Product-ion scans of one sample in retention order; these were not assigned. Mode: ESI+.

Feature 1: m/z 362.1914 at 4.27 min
Mass;Relative intensity
207.0538;0.16
227.0569;0.15
359.6896;0.14
360.1825;0.18
362.1895;1.00

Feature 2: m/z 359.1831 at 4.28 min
Mass;Relative intensity
161.0659;0.57
163.0255;0.82
183.0747;0.58
189.0418;1.00
207.0553;0.67
233.0696;0.63
251.0793;0.57
262.1274;0.53
277.0924;0.74
337.1646;0.87

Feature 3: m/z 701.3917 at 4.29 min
Mass;Relative intensity
701.3947;1.00

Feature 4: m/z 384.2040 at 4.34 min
Mass;Relative intensity
381.6927;0.10
382.1965;0.14
384.2017;1.00

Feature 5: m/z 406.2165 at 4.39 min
Mass;Relative intensity
177.1115;0.07
406.2170;1.00

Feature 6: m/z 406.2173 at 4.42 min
Mass;Relative intensity
227.0606;0.08
263.0770;0.06
406.2182;1.00

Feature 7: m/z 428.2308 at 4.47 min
Mass;Relative intensity
133.0872;0.03
425.2166;0.06
425.7180;0.05
428.2293;1.00

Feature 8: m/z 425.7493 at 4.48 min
Mass;Relative intensity
133.0862;0.48
177.1124;0.40
196.0902;0.48
207.0535;0.52
262.1270;0.51
277.0935;1.00
403.2143;0.96
406.2190;0.52
424.2351;0.49

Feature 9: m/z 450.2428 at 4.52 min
Mass;Relative intensity
133.0865;0.04
447.2339;0.03
447.7408;0.06
448.7259;0.04
450.2415;1.00

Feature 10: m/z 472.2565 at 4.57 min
Mass;Relative intensity
144.0762;0.08
233.0674;0.03
447.7259;0.03
469.2427;0.07
469.7491;0.05
470.2618;0.04
472.2566;1.00

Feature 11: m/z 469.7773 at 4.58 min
Mass;Relative intensity
133.0850;0.66
177.1118;0.61
207.0502;0.54
218.1027;0.74
221.1394;0.55
233.0668;0.71
262.1243;1.00

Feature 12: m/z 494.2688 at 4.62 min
Mass;Relative intensity
177.1069;0.03
188.1021;0.03
491.2697;0.06
491.7581;0.06
494.2687;1.00

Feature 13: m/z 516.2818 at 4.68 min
Mass;Relative intensity
133.0865;0.07
144.0779;0.06
513.2654;0.05
516.2806;1.00

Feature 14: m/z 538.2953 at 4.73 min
Mass;Relative intensity
133.0873;0.05
144.0750;0.03
442.4760;0.03
535.2754;0.03
535.7814;0.03
538.2950;1.00

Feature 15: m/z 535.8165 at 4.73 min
Mass;Relative intensity
535.2837;0.85
535.7919;1.00

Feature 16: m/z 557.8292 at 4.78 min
Mass;Relative intensity
133.0888;1.00

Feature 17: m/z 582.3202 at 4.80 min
Mass;Relative intensity
133.0887;0.05
166.0857;0.08
580.3145;0.05
582.3195;1.00

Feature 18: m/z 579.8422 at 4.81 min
Mass;Relative intensity
133.0859;0.96
144.0786;0.72
166.0909;1.00

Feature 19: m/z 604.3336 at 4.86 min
Mass;Relative intensity
601.3262;0.05
601.8331;0.04
604.3350;1.00

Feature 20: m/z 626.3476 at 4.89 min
Mass;Relative intensity
144.0733;0.03
166.0912;0.08
177.1125;0.05
623.8425;0.05
626.3455;1.00

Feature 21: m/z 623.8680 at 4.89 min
Mass;Relative intensity
133.0876;0.52
144.0762;0.83
177.1116;1.00
188.1077;0.85
221.1306;0.52

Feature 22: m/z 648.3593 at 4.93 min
Mass;Relative intensity
133.0921;0.06
144.0732;0.06
166.0880;0.08
177.1129;0.07
645.3475;0.06
648.3612;1.00

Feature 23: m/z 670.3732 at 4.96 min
Mass;Relative intensity
166.0870;0.05
177.1169;0.05
210.1188;0.04
668.3662;0.05
670.3713;1.00

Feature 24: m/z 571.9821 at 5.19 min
Mass;Relative intensity
133.0851;0.10
144.0776;0.11
166.0892;0.20
177.1111;0.11
233.0663;0.07
277.0991;0.07
479.2397;0.08
569.9775;0.15
570.3135;0.23
571.9813;1.00

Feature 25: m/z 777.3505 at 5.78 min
Mass;Relative intensity
777.3511;1.00

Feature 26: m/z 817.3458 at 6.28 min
Mass;Relative intensity
240.2329;0.06
307.2699;0.04
365.2749;0.06
817.3460;1.00

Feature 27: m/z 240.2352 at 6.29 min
Mass;Relative intensity
95.0855;0.07
140.9820;0.05
159.1145;0.11
183.1744;0.18
240.2324;1.00

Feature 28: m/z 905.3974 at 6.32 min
Mass;Relative intensity
240.2304;0.03
905.3994;1.00

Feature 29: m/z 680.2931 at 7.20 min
Mass;Relative intensity
155.0714;0.08
538.2128;0.07
678.4471;0.06
680.2919;1.00

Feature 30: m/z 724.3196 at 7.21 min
Mass;Relative intensity
155.0701;0.05
721.8097;0.05
724.3169;1.00

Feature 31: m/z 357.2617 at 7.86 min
Mass;Relative intensity
282.2742;0.10
296.2955;1.00
297.2982;0.22
298.3012;0.04
357.2609;0.92

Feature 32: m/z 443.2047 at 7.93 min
Mass;Relative intensity
142.9393;0.29
339.2572;0.04
363.2479;0.11
364.2511;0.03
437.1955;0.05
443.2046;1.00

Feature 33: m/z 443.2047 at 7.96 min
Mass;Relative intensity
142.9398;0.18
363.2484;0.07
420.1836;0.03
443.2049;1.00

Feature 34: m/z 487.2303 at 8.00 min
Mass;Relative intensity
142.9418;0.09
365.1472;0.04
367.2812;0.06
383.1592;0.08
401.1664;0.07
419.1749;0.14
420.1772;0.05
421.1745;0.03
437.1856;0.07
487.2310;1.00

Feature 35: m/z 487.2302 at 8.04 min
Mass;Relative intensity
133.0860;0.08
142.9397;0.15
239.1518;0.12
365.1444;0.15
367.2838;0.07
383.1558;0.16
401.1668;0.15
419.1763;0.27
437.1866;0.14
487.2305;1.00

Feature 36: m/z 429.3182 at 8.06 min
Mass;Relative intensity
307.2733;0.06
323.3121;0.11
324.3075;0.05
429.3183;1.00

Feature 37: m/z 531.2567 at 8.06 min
Mass;Relative intensity
142.9386;0.04
411.3073;0.12
412.3062;0.04
451.2987;0.07
531.2546;1.00

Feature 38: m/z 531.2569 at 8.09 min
Mass;Relative intensity
142.9391;0.05
411.3077;0.10
412.3163;0.08
427.2979;0.06
451.2994;0.10
531.2566;1.00

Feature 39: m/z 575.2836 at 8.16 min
Mass;Relative intensity
149.0261;0.02
455.3342;0.08
456.3390;0.06
495.3267;0.07
575.2840;1.00

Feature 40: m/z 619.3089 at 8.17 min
Mass;Relative intensity
499.3593;0.06
500.3538;0.03
619.3103;1.00

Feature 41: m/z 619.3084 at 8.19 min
Mass;Relative intensity
499.3571;0.08
500.3607;0.03
539.3505;0.02
619.3113;1.00

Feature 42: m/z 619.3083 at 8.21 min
Mass;Relative intensity
499.3593;0.14
500.3630;0.03
539.3518;0.02
617.2958;0.01
617.3724;0.01
619.3092;1.00

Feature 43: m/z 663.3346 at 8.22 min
Mass;Relative intensity
543.3790;0.06
544.3785;0.01
663.3359;1.00

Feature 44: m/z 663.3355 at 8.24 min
Mass;Relative intensity
265.0955;0.01
543.3843;0.06
544.3820;0.02
545.4020;0.01
562.3877;0.01
663.3351;1.00

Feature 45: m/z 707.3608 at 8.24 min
Mass;Relative intensity
587.4198;0.04
605.4332;0.02
606.4214;0.02
607.4318;0.02
707.3589;1.00

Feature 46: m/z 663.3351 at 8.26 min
Mass;Relative intensity
543.3843;0.06
544.3855;0.02
561.3876;0.01
583.3686;0.02
663.3363;1.00

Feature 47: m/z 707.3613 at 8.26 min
Mass;Relative intensity
587.4216;0.03
605.4131;0.02
606.4230;0.01
607.4309;0.02
707.3615;1.00

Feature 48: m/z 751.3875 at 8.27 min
Mass;Relative intensity
632.4348;0.03
649.4481;0.03
650.4484;0.03
651.4498;0.06
751.3867;1.00

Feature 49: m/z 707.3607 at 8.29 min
Mass;Relative intensity
587.4111;0.04
588.4060;0.02
605.4157;0.02
707.3597;1.00

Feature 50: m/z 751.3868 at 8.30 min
Mass;Relative intensity
166.0878;0.03
631.4323;0.04
650.4572;0.03
651.4479;0.05
751.3878;1.00

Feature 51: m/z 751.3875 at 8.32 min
Mass;Relative intensity
751.3851;1.00

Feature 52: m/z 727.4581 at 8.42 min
Mass;Relative intensity
292.2267;0.02
727.4569;1.00

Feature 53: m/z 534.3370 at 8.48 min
Mass;Relative intensity
133.0865;0.04
333.1896;0.04
377.2087;0.05
378.2247;0.02
429.3199;0.03
525.2864;0.03
531.3867;0.02
531.8298;0.05
532.3271;0.02
534.3369;1.00

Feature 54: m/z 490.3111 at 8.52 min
Mass;Relative intensity
133.0868;0.03
144.0769;0.05
177.1128;0.06
240.1153;0.03
290.1621;0.03
333.1828;0.03
487.3061;0.07
487.3681;0.03
487.8033;0.04
490.3105;1.00

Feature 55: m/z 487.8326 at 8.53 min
Mass;Relative intensity
133.0868;0.67
134.0894;0.27
177.1128;0.68
221.1442;0.38
247.2065;0.47
377.2145;1.00
417.2164;0.30

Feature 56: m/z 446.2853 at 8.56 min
Mass;Relative intensity
144.0814;0.04
177.1109;0.04
277.0873;0.04
333.1825;0.04
377.2125;0.03
443.2744;0.05
443.3326;0.04
443.7764;0.08
444.2756;0.05
446.2849;1.00

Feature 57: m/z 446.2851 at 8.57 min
Mass;Relative intensity
133.0860;0.05
161.0646;0.06
177.1066;0.05
283.2607;0.07
333.1887;0.06
334.1920;0.05
443.2736;0.10
443.7722;0.05
444.2686;0.05
446.2844;1.00

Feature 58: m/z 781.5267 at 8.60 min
Mass;Relative intensity
781.5272;1.00

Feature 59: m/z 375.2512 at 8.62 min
Mass;Relative intensity
161.0654;0.04
163.0294;0.04
189.0433;0.03
233.0695;0.04
234.0751;0.03
249.1110;0.04
251.0811;0.04
277.0945;0.02
284.2595;0.03
375.2501;1.00

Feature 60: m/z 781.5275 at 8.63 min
Mass;Relative intensity
781.5285;1.00

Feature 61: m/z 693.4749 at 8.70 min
Mass;Relative intensity
693.4763;1.00

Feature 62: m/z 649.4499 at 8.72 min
Mass;Relative intensity
133.0900;0.01
649.4498;1.00

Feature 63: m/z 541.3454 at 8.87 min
Mass;Relative intensity
144.0780;0.05
177.1137;0.03
333.1914;0.04
340.3268;0.03
377.2177;0.04
538.3276;0.03
538.8383;0.04
539.3250;0.03
541.3441;1.00

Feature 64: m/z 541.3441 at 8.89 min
Mass;Relative intensity
133.0878;0.07
144.0804;0.04
166.0839;0.03
215.1300;0.14
283.2628;0.10
284.2671;0.05
333.1846;0.03
377.2069;0.05
378.2107;0.03
541.3464;1.00

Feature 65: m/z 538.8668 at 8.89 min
Mass;Relative intensity
133.0877;0.91
177.1121;0.99
215.1287;0.64
283.2631;1.00
289.1650;0.38
333.1951;0.65
377.2189;0.41

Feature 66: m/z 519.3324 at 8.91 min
Mass;Relative intensity
144.0783;0.05
162.9921;0.06
177.1132;0.03
181.0005;0.04
289.1623;0.04
333.1812;0.06
359.2047;0.04
377.2144;0.04
517.3704;1.00
519.3319;0.97

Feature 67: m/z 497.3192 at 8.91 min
Mass;Relative intensity
133.0839;0.04
144.0770;0.04
177.1131;0.05
188.1053;0.03
333.1877;0.04
377.2111;0.04
427.2114;0.04
494.3044;0.03
494.8089;0.04
497.3191;1.00

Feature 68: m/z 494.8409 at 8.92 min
Mass;Relative intensity
133.0871;0.63
144.0765;0.63
166.0907;0.41
177.1146;0.68
289.1658;0.53
333.1879;1.00
377.2113;0.61
413.2874;0.39
427.2083;0.53
481.2642;0.54

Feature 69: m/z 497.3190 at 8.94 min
Mass;Relative intensity
133.0861;0.06
144.0775;0.05
177.1127;0.04
333.1859;0.03
334.1908;0.03
427.2101;0.04
497.3184;1.00

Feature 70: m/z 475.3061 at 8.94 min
Mass;Relative intensity
133.0895;0.07
144.0783;0.04
177.1123;0.04
289.1623;0.04
333.1840;0.05
377.2209;0.04
472.2904;0.04
472.7943;0.05
473.3442;0.75
475.3055;1.00

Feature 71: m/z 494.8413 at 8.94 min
Mass;Relative intensity
133.0878;0.78
144.0781;1.00
166.0888;0.58
177.1115;0.62
375.1995;0.43
427.2064;0.93
481.2677;0.44

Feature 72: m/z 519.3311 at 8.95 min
Mass;Relative intensity
162.9903;0.08
181.0025;0.09
359.2130;0.11
439.1739;0.07
517.3704;1.00
517.4621;0.06
519.3323;0.52

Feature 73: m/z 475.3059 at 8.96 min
Mass;Relative intensity
133.0860;0.06
144.0742;0.06
166.0865;0.04
177.1155;0.08
289.1633;0.08
333.1875;0.05
473.3454;0.49
475.3043;1.00

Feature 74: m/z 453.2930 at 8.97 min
Mass;Relative intensity
133.0888;0.03
144.0763;0.03
166.0882;0.03
177.1117;0.03
289.1655;0.03
333.1850;0.04
450.2859;0.03
450.7823;0.05
453.2916;1.00

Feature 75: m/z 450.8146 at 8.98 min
Mass;Relative intensity
133.0855;0.61
144.0751;1.00
177.1130;0.59
233.0684;0.65
377.2119;0.46
419.2225;0.53

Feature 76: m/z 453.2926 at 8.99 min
Mass;Relative intensity
133.0874;0.05
144.0741;0.05
177.1115;0.05
184.0480;0.04
419.2159;0.04
437.2363;0.04
450.2776;0.06
450.7856;0.05
451.2995;0.04
453.2925;1.00

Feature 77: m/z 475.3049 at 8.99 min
Mass;Relative intensity
133.0854;0.11
333.1812;0.10
337.1678;0.13
473.3429;0.88
475.3029;1.00

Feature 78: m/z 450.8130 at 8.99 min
Mass;Relative intensity
133.0854;1.00
333.1866;0.83
437.2352;0.81

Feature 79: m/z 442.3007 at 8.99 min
Mass;Relative intensity
309.2729;1.00

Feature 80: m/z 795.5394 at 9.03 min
Mass;Relative intensity
795.5414;1.00

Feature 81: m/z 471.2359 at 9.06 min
Mass;Relative intensity
142.9397;0.19
391.2786;0.12
392.2870;0.05
471.2345;1.00

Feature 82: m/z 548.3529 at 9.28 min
Mass;Relative intensity
133.0875;0.04
144.0758;0.05
177.1085;0.05
333.1815;0.03
545.3499;0.02
545.3925;0.02
545.8382;0.03
548.3538;1.00

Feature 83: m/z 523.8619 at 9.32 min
Mass;Relative intensity
133.0852;0.80
144.0773;1.00
166.0909;0.67
177.1113;0.84
199.1326;0.40
283.2638;0.43
327.1942;0.38
333.1850;0.82
419.2247;0.41

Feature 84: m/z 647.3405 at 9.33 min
Mass;Relative intensity
527.3909;0.05
528.3927;0.02
567.3793;0.02
647.3401;1.00

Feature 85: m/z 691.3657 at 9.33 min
Mass;Relative intensity
571.4132;0.06
572.4272;0.02
691.3647;1.00

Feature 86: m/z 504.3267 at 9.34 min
Mass;Relative intensity
133.0881;0.05
144.0776;0.05
177.1137;0.04
333.1887;0.04
377.2118;0.12
501.3246;0.04
501.3732;0.05
501.8215;0.05
502.3281;0.06
504.3261;1.00

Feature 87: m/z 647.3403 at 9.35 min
Mass;Relative intensity
527.3889;0.06
567.3835;0.04
647.3400;1.00

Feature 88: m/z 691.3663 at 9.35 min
Mass;Relative intensity
571.4154;0.05
691.3659;1.00

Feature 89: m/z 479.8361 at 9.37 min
Mass;Relative intensity
133.0859;0.65
144.0790;0.47
177.1123;1.00
221.1382;0.33
289.1622;0.43
333.1991;0.57
375.1963;0.30
377.2140;0.71
419.2259;0.33
421.2367;0.33

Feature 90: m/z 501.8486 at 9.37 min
Mass;Relative intensity
177.1108;1.00
221.1404;0.83

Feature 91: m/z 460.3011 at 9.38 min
Mass;Relative intensity
133.0873;0.05
144.0758;0.05
437.2297;0.04
458.3035;0.04
460.2996;1.00

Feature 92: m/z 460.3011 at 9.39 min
Mass;Relative intensity
133.0870;0.04
166.0895;0.03
221.1421;0.03
333.1962;0.04
377.2165;0.04
419.2335;0.04
457.2925;0.04
457.3481;0.04
457.7975;0.03
460.3006;1.00

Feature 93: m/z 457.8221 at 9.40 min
Mass;Relative intensity
133.0865;0.48
144.0789;0.28
177.1140;1.00
233.0701;0.40
277.0921;0.28
333.1868;0.34
377.2115;0.39
419.2277;0.28
435.2679;0.30

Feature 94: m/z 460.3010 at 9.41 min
Mass;Relative intensity
144.0767;0.09
289.1674;0.08
457.2863;0.09
457.3509;0.07
460.2990;1.00

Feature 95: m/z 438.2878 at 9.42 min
Mass;Relative intensity
435.7848;0.18
438.2851;1.00

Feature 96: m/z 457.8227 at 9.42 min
Mass;Relative intensity
177.1110;1.00
188.1046;0.77
333.1957;0.81

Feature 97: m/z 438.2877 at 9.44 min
Mass;Relative intensity
435.7802;0.12
436.2836;0.07
438.2861;1.00

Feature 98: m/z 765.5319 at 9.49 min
Mass;Relative intensity
765.5319;1.00

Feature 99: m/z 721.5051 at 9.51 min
Mass;Relative intensity
283.2645;0.02
721.5057;1.00

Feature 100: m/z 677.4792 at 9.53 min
Mass;Relative intensity
677.4796;1.00

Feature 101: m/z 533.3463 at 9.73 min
Mass;Relative intensity
133.0870;0.06
177.1103;0.06
221.1398;0.07
531.3803;0.07
533.3456;1.00

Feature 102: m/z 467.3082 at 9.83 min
Mass;Relative intensity
333.1884;0.10
464.8005;0.09
467.3089;1.00

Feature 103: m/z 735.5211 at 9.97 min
Mass;Relative intensity
735.5204;1.00

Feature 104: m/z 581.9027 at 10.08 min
Mass;Relative intensity
133.0867;1.00
144.0789;0.45
177.1134;0.67
265.1591;0.34
283.2636;0.98
368.3448;0.45
378.2142;0.35

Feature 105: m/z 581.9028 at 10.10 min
Mass;Relative intensity
133.0880;0.53
144.0799;0.29
177.1151;0.53
283.2611;1.00
284.2656;0.37
368.3529;0.27
377.2163;0.23

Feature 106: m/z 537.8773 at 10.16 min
Mass;Relative intensity
133.0883;0.83
144.0770;0.56
166.0893;0.48
177.1121;1.00
283.2609;0.28
289.1604;0.35
333.1889;0.36
375.1971;0.38
377.2113;0.51
421.2398;0.36

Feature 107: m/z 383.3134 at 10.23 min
Mass;Relative intensity
350.3812;0.02
368.3912;0.02
383.3123;1.00

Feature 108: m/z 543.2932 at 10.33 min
Mass;Relative intensity
142.9393;0.05
423.3435;0.05
463.3366;0.05
541.3605;0.05
543.2927;1.00

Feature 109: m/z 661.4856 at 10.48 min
Mass;Relative intensity
660.4688;0.01
661.4854;1.00

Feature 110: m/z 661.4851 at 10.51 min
Mass;Relative intensity
661.4862;1.00

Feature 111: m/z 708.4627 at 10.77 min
Mass;Relative intensity
133.0865;0.05
166.0883;0.04
177.1131;0.04
333.1870;0.09
708.4627;1.00

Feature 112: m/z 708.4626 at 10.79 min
Mass;Relative intensity
133.0868;0.04
144.0755;0.06
166.0884;0.07
177.1134;0.03
188.1040;0.05
377.2106;0.04
708.4619;1.00

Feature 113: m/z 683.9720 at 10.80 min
Mass;Relative intensity
133.0879;0.63
144.0771;1.00
166.0914;0.59
177.1118;0.42
188.1024;0.44
333.1906;0.72

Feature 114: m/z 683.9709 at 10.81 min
Mass;Relative intensity
133.0847;0.94
177.1125;1.00
289.1709;0.67
377.2114;0.69
421.2427;0.71

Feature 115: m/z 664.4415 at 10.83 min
Mass;Relative intensity
133.0856;0.06
144.0779;0.06
188.1002;0.04
377.2121;0.03
664.4363;1.00

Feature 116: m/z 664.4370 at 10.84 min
Mass;Relative intensity
133.0875;0.03
144.0782;0.04
177.1114;0.02
188.1033;0.03
421.2410;0.02
664.4366;1.00

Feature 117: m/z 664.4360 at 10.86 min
Mass;Relative intensity
133.0886;0.04
144.0812;0.04
166.0921;0.04
188.1046;0.04
421.2473;0.04
661.4803;0.05
664.4357;1.00

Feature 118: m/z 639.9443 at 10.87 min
Mass;Relative intensity
133.0871;0.93
144.0752;1.00
166.0899;0.78
177.1122;0.68
188.1045;0.44
221.1394;0.52
333.1886;0.44
378.2186;0.32
427.3030;0.34
601.4457;0.33

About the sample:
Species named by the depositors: Homo sapiens
MS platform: maXis
Sample: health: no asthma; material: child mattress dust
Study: Mattress Dust
